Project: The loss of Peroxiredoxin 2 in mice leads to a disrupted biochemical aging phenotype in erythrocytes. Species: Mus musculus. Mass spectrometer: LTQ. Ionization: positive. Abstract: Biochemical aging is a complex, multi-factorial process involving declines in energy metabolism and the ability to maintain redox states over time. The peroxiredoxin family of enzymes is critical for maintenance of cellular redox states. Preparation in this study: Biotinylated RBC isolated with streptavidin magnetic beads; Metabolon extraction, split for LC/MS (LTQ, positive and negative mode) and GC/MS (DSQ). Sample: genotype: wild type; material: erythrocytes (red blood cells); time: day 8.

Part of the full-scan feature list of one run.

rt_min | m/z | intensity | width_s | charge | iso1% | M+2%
0.79 | 230.1 | 5.2e5 | 3 | 1 | 12 | 6
0.79 | 457.1 | 2.1e5 | 3 | 1 | 26 | -
0.79 | 459.1 | 9.1e4 | 2 | 1 | 25 | 10
0.90 | 306.1 | 8.9e4 | 3 | 1 | 17 | -
0.90 | 160.1 | 4.8e5 | 2 | 1 | 9 | -
1.02 | 118.1 | 1.3e5 | 2 | - | - | -
1.06 | 204.1 | 1.4e6 | 2 | 1 | 11 | 1
1.09 | 170.0 | 8.8e6 | 2 | 1 | 9 | 1
1.09 | 338.8 | 2.5e5 | 2 | 1 | 20 | -
1.10 | 348.1 | 8.7e5 | 2 | 1 | 13 | 3
1.13 | 153.1 | 2.9e7 | 2 | 1 | 7 | 5
1.13 | 304.8 | 5.7e5 | 2 | 1 | 14 | 9
1.13 | 304.1 | 1.4e5 | 2 | - | - | -
1.13 | 338.1 | 2.5e5 | 2 | 1 | 18 | -
1.14 | 150.1 | 4.0e5 | 2 | - | - | -
1.14 | 151.2 | 1.3e5 | 3 | - | - | -
1.16 | 308.1 | 1.0e7 | 1 | 1 | 12 | 6
1.16 | 614.8 | 6.8e5 | 1 | 1 | 24 | -
1.17 | 123.1 | 5.8e5 | 1 | - | - | -
1.18 | 137.1 | 3.1e5 | 2 | 1 | 9 | -
1.23 | 664.0 | 1.1e6 | 2 | 1 | 25 | 6
1.26 | 262.1 | 1.9e5 | 2 | 1 | 12 | -
1.27 | 202.2 | 1.7e5 | 1 | 1 | 16 | -
1.27 | 605.8 | 1.1e5 | 10 | 1 | 21 | 6
1.30 | 124.1 | 1.0e6 | 2 | 1 | 5 | 1
1.30 | 360.1 | 1.3e5 | 2 | 1 | 18 | 5
1.30 | 129.1 | 7.3e4 | 3 | - | - | -
1.31 | 107.1 | 6.0e5 | 3 | 1 | 5 | 1
1.31 | 290.1 | 4.7e5 | 2 | 1 | 15 | -
1.31 | 138.9 | 3.4e5 | 3 | 1 | 5 | -
1.31 | 130.1 | 8.7e4 | 2 | - | - | -
1.35 | 307.2 | 1.1e7 | 2 | 1 | 11 | 1
1.35 | 186.1 | 9.2e6 | 2 | 1 | 10 | 1
1.35 | 613.1 | 4.9e6 | 2 | 1 | 28 | 10
1.35 | 920.1 | 1.2e5 | 2 | - | - | -
1.35 | 371.0 | 9.6e4 | 2 | 1 | 25 | 6
1.35 | 185.2 | 4.0e5 | 2 | - | - | -
1.42 | 218.1 | 7.2e4 | 2 | 1 | 17 | -
1.46 | 132.1 | 8.1e4 | 2 | - | - | -
1.50 | 138.2 | 1.1e5 | 2 | - | - | -
1.50 | 135.1 | 3.5e7 | 2 | 1 | 7 | 1
1.50 | 268.9 | 1.2e6 | 2 | 1 | 8 | 2
1.51 | 268.2 | 1.7e5 | 2 | - | - | -
1.52 | 132.2 | 2.8e5 | 2 | 1 | 17 | -
1.54 | 126.1 | 8.1e4 | 2 | - | - | -
1.61 | 169.1 | 1.0e5 | 7 | - | - | -
1.67 | 168.1 | 9.8e4 | 10 | - | - | -
1.67 | 100.1 | 8.1e4 | 2 | - | - | -
1.85 | 174.1 | 2.2e7 | 2 | 1 | 9 | 1
1.85 | 348.1 | 2.0e5 | 2 | 1 | 9 | -
1.86 | 173.3 | 1.5e6 | 2 | - | - | -
1.86 | 347.0 | 4.1e5 | 2 | - | - | -
1.86 | 172.2 | 1.1e5 | 2 | - | - | -
1.87 | 247.1 | 1.1e5 | 2 | 1 | 14 | -
1.88 | 166.1 | 1.3e5 | 2 | - | - | -
1.98 | 212.0 | 1.0e5 | 11 | - | - | -
1.98 | 226.0 | 9.7e4 | 1 | 1 | 16 | -
1.98 | 531.1 | 7.7e4 | 2 | 1 | 26 | 8
2.04 | 220.1 | 9.6e4 | 2 | 1 | 15 | 11
2.22 | 210.1 | 1.4e7 | 2 | 1 | 14 | 2
2.22 | 419.0 | 9.6e5 | 2 | 1 | 25 | 5
2.24 | 298.1 | 7.6e4 | 2 | 1 | 18 | -
2.26 | 316.2 | 7.4e4 | 2 | 1 | 16 | -
2.27 | 270.0 | 9.3e4 | 2 | 1 | 20 | 10
2.29 | 130.2 | 7.5e5 | 9 | 1 | 10 | -
2.31 | 240.0 | 8.1e4 | 4 | 1 | 16 | -
2.48 | 114.2 | 2.6e5 | 2 | 1 | 11 | -
2.50 | 314.1 | 9.7e4 | 2 | 1 | 20 | -
2.57 | 198.1 | 7.1e4 | 3 | - | - | -
2.58 | 197.0 | 2.0e5 | 2 | - | - | -
2.58 | 195.9 | 1.1e5 | 66 | - | - | -
2.60 | 169.1 | 8.2e5 | 2 | - | - | -
2.60 | 170.2 | 1.9e5 | 2 | - | - | -
2.60 | 191.1 | 1.5e5 | 2 | - | - | -
2.61 | 168.2 | 1.6e5 | 2 | - | - | -
2.63 | 185.1 | 8.9e6 | 2 | 1 | 10 | 1
2.63 | 201.9 | 1.7e6 | 2 | 1 | 12 | -
2.63 | 368.8 | 1.7e6 | 2 | 1 | 22 | 4
2.63 | 368.1 | 6.9e5 | 2 | - | - | -
2.63 | 207.1 | 4.6e5 | 2 | 1 | 13 | -
2.63 | 201.3 | 4.1e5 | 2 | - | - | -
2.63 | 390.9 | 4.0e5 | 2 | 1 | 20 | 4
2.63 | 385.6 | 2.2e5 | 2 | 1 | 9 | 4
2.63 | 390.3 | 1.1e5 | 3 | - | - | -
2.63 | 605.9 | 8.3e4 | 2 | 1 | 33 | 28
2.63 | 184.2 | 3.9e5 | 1 | - | - | -
2.64 | 457.1 | 9.8e4 | 2 | - | - | -
2.67 | 195.9 | 8.7e4 | 6 | - | - | -
2.69 | 358.2 | 9.6e4 | 2 | 1 | 18 | 4
2.74 | 200.0 | 4.5e7 | 2 | 1 | 10 | 29
2.74 | 398.7 | 8.2e5 | 2 | 1 | 22 | -
2.74 | 593.5 | 1.1e5 | 3 | - | - | -
2.74 | 400.7 | 4.5e5 | 2 | 1 | 20 | -
2.74 | 593.9 | 1.5e5 | 3 | 1 | 54 | -
2.74 | 398.1 | 1.4e5 | 2 | - | - | -
2.78 | 394.5 | 7.1e4 | 3 | - | - | -
2.85 | 388.2 | 7.3e4 | 2 | 1 | 19 | 9
2.95 | 244.0 | 1.0e7 | 2 | 1 | 15 | -
2.95 | 246.0 | 9.3e6 | 2 | 1 | 10 | 1
2.95 | 486.6 | 1.0e5 | 2 | - | - | -
